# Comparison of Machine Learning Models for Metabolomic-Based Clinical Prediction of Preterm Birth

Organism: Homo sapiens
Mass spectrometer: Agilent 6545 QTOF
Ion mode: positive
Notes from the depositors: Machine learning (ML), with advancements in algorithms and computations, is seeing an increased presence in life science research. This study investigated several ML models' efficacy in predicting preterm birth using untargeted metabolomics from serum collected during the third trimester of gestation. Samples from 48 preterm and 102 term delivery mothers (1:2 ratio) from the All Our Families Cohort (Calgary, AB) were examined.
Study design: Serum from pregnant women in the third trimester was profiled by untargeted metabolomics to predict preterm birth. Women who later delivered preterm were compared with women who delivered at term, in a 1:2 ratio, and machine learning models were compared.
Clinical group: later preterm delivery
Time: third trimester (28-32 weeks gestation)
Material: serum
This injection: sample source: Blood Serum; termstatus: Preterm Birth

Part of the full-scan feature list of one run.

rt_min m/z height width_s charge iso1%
5.42 223.130 4.5e2 4 - -
5.42 321.131 3.7e2 2 - -
5.43 207.099 1.0e3 5 - -
5.43 619.750 6.8e2 3 2 41
5.43 272.185 5.4e2 3 - -
5.43 630.741 3.5e2 2 - -
5.43 281.135 2.9e2 4 - -
5.43 237.109 7.0e2 6 - -
5.43 638.724 6.6e2 4 2 69
5.44 249.109 3.5e2 6 - -
5.44 293.135 2.6e2 7 - -
5.45 523.307 6.2e2 7 - -
5.46 247.086 5.1e2 3 - -
5.46 107.070 5.1e2 3 - -
5.46 121.556 4.8e2 2 - -
5.46 101.043 4.0e2 2 - -
5.46 373.182 2.9e2 2 - -
5.47 209.114 7.2e2 6 - -
5.47 256.124 3.2e2 2 - -
5.47 493.260 2.6e2 2 - -
5.48 425.300 6.8e2 3 - -
5.48 221.114 5.6e2 8 - -
5.48 241.104 3.1e2 3 - -
5.48 223.169 6.4e2 3 - -
5.49 241.204 8.1e2 4 - -
5.49 182.190 3.6e2 2 - -
5.49 287.146 9.0e2 3 - -
5.49 343.172 6.7e2 5 - -
5.50 191.068 4.6e2 5 - -
5.51 134.547 7.8e2 4 - -
5.51 233.075 6.1e2 4 - -
5.51 227.059 5.4e2 3 - -
5.52 273.168 5.8e2 4 - -
5.52 77.998 3.2e2 10 - -
5.52 171.100 2.7e2 1 - -
5.52 211.094 6.9e2 5 - -
5.52 120.980 4.2e2 47 - -
5.54 227.126 4.5e2 6 - -
5.54 215.127 2.7e2 2 - -
5.55 321.129 3.0e2 3 - -
5.55 567.333 4.1e2 5 - -
5.55 69.515 3.1e2 8 - -
5.56 61.508 4.1e2 28 - -
5.56 100.024 2.4e2 3 - -
5.57 329.156 7.3e2 11 - -
5.57 80.993 3.9e2 16 - -
5.57 225.146 3.7e2 2 - -
5.57 56.964 2.6e2 5 - -
5.58 223.130 6.2e2 10 - -
5.58 111.968 3.1e2 5 - -
5.58 100.112 3.0e2 5 - -
5.58 269.136 1.1e3 6 - -
5.58 235.154 8.8e2 5 - -
5.58 217.989 4.2e2 3 - -
5.59 283.151 6.3e2 5 - -
5.59 239.125 5.9e2 6 - -
5.59 160.991 3.5e2 3 - -
5.59 197.012 4.4e2 2 - -
5.59 137.054 3.4e2 3 - -
5.60 101.060 6.9e2 6 - -
5.60 197.115 6.3e2 5 - -
5.62 563.198 2.9e2 3 - -
5.62 205.083 4.5e2 9 - -
5.63 249.109 1.2e3 6 - -
5.63 221.078 6.5e2 3 - -
5.63 321.130 3.3e2 4 - -
5.63 262.050 3.2e2 2 - -
5.63 208.130 3.1e2 4 - -
5.63 71.085 6.2e2 3 - -
5.64 99.080 1.0e3 3 - -
5.64 172.027 9.2e2 4 - -
5.64 156.068 6.5e2 3 - -
5.64 305.161 6.2e2 2 - -
5.64 136.056 5.8e2 3 - -
5.64 465.200 4.6e2 2 - -
5.64 217.081 4.2e2 2 - -
5.64 281.099 3.5e2 3 - -
5.64 265.104 2.7e2 3 - -
5.64 343.066 2.7e2 3 - -
5.64 235.092 9.1e2 4 - -
5.64 117.091 6.2e2 3 - -
5.64 149.012 4.9e2 4 - -
5.64 161.065 4.5e2 4 - -
5.64 291.051 3.7e2 2 - -
5.64 105.033 3.1e2 3 - -
5.65 90.976 2.8e2 3 - -
5.66 177.088 9.9e2 4 - -
5.66 237.146 3.3e2 5 - -
5.67 100.112 2.7e2 3 - -
5.67 140.068 4.6e2 32 - -
5.67 89.939 3.1e2 2 - -
5.67 184.206 2.6e2 2 - -
5.68 267.120 8.0e2 13 - -
5.68 186.221 7.8e2 4 - -
5.68 419.224 3.3e2 5 - -
5.69 128.106 3.7e2 3 - -
5.70 181.119 4.3e2 4 - -
5.70 142.122 3.7e2 5 - -
5.70 118.942 3.6e2 8 - -
5.70 122.096 2.6e2 4 - -
